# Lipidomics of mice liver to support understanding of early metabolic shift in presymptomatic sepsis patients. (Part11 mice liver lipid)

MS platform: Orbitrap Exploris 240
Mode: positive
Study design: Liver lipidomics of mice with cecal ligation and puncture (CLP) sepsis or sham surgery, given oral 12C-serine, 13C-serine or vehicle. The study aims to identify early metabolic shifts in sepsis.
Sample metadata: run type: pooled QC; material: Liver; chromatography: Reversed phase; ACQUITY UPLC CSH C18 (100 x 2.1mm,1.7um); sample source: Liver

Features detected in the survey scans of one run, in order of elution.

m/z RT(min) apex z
846.542 9.38 4.2e5 -
832.624 9.38 2.4e5 -
995.522 9.38 1.8e5 -
476.307 9.38 1.8e5 -
834.510 9.39 3.5e5 1
773.078 9.39 2.7e5 -
861.522 9.39 2.6e5 -
468.389 9.39 2.6e5 -
749.528 9.39 2.2e5 -
1460.105 9.39 2.2e5 -
944.540 9.40 9.2e5 -
1162.859 9.40 5.0e5 -
728.552 9.40 4.6e5 -
844.536 9.41 2.0e6 -
850.556 9.41 1.7e6 1
706.573 9.41 1.2e6 -
912.527 9.41 1.1e6 1
842.527 9.41 5.9e5 -
818.642 9.41 4.2e5 -
815.563 9.41 4.1e5 2
994.526 9.41 3.8e5 -
868.545 9.41 3.3e5 -
866.527 9.41 3.1e5 -
1193.342 9.41 2.9e5 2
1210.352 9.41 2.8e5 -
958.594 9.41 2.6e5 -
932.519 9.41 2.5e5 -
722.508 9.41 2.5e5 -
514.395 9.41 1.9e5 -
916.548 9.42 1.2e6 1
779.559 9.42 1.2e6 -
840.527 9.42 7.3e5 -
880.533 9.42 4.6e5 1
1159.349 9.42 4.5e5 2
814.556 9.42 3.7e5 2
748.529 9.42 3.4e5 -
834.680 9.42 2.7e5 -
1227.837 9.42 2.5e5 -
783.522 9.42 2.3e5 -
556.442 9.42 1.9e5 -
1185.352 9.43 7.0e5 2
730.539 9.43 6.1e5 -
1151.364 9.43 5.4e5 2
1163.356 9.43 4.0e5 -
829.558 9.43 3.2e5 -
836.218 9.43 2.4e5 -
888.553 9.43 2.1e5 -
960.518 9.43 1.9e5 -
771.572 9.44 1.1e6 2
845.539 9.44 8.4e5 -
847.545 9.44 4.6e5 -
760.417 9.44 4.3e5 -
834.220 9.44 3.4e5 -
876.554 9.44 3.0e5 -
1201.337 9.44 2.9e5 -
828.554 9.44 2.8e5 -
783.067 9.45 1.5e6 1
772.579 9.45 6.7e5 -
1447.072 9.45 2.8e5 1
879.031 9.45 2.8e5 -
570.456 9.45 2.3e5 -
845.036 9.45 2.0e5 -
742.541 9.45 1.9e5 -
798.599 9.46 8.8e5 1
813.550 9.46 7.1e5 2
980.515 9.46 3.2e5 -
974.498 9.46 3.1e5 -
731.542 9.46 3.1e5 -
750.603 9.46 2.9e5 -
274.274 9.46 2.3e5 -
843.528 9.46 2.2e5 -
388.254 9.46 2.2e5 -
1104.172 9.46 2.1e5 1
780.594 9.47 1.4e6 1
780.062 9.47 1.1e6 -
399.770 9.47 7.8e5 -
688.498 9.47 7.0e5 -
783.638 9.47 5.8e5 1
945.545 9.47 5.0e5 -
833.673 9.47 4.6e5 -
464.749 9.47 3.9e5 -
902.514 9.47 3.6e5 -
1106.171 9.47 3.0e5 -
822.596 9.47 2.3e5 -
703.469 9.48 1.4e6 1
710.573 9.48 6.5e5 -
874.343 9.48 3.1e5 1
496.421 9.48 2.2e5 -
819.645 9.50 2.2e5 -
891.209 9.50 2.2e5 -
926.253 9.51 7.3e5 1
862.518 9.51 1.9e5 -
687.497 9.52 1.4e6 -
752.560 9.52 9.3e5 -
711.576 9.52 4.0e5 -
954.282 9.52 3.6e5 -
724.586 9.52 3.1e5 -
982.310 9.52 3.0e5 -
861.329 9.52 2.0e5 -
846.310 9.53 9.2e5 1
